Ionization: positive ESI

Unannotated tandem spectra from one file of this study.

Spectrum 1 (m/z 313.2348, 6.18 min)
313.2348,"100"
313.3660,"5"

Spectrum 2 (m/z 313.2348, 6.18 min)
313.2345,"100"
313.3658,"5"

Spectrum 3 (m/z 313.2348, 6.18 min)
313.2350,"100"
313.3661,"5"

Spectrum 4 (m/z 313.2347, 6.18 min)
313.2347,"100"
313.3662,"4"

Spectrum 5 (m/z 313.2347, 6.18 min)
313.2349,"100"
313.3253,"9"

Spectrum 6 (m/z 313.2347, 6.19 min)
313.2348,"100"
313.3663,"2"

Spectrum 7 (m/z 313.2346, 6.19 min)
313.2347,"100"
313.3662,"4"

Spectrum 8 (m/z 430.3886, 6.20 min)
430.3885,"100"

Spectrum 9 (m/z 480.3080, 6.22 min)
480.3081,"100"

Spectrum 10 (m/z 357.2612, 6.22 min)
357.2612,"100"

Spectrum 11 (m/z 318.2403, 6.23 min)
318.2403,"100"

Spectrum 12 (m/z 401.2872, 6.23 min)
401.2872,"100"

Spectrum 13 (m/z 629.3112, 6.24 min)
629.3112,"100"

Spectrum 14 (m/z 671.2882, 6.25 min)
671.2888,"100"

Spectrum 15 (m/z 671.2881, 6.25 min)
671.2881,"100"

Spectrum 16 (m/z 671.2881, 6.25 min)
671.2886,"100"

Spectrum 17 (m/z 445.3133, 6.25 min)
445.3133,"100"

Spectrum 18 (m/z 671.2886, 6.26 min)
671.2892,"100"

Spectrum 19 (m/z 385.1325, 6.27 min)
161.0962,"5"
385.1326,"100"

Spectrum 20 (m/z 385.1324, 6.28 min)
385.1325,"100"

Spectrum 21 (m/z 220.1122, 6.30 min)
219.1045,"4"
220.1122,"100"

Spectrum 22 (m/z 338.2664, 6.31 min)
338.1759,"13"
338.2666,"100"

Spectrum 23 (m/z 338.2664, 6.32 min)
338.2664,"100"

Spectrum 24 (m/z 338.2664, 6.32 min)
338.1743,"5"
338.2664,"100"

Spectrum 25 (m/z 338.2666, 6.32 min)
338.1760,"11"
338.2668,"100"

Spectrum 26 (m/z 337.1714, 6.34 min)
219.0571,"6"
337.1719,"100"

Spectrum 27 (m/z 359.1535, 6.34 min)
337.1716,"100"
359.1535,"76"

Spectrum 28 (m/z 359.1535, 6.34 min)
359.1178,"9"
359.1557,"100"

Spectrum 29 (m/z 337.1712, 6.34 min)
219.0572,"10"
337.1718,"100"

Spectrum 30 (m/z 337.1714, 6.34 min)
219.0570,"5"
337.1719,"100"
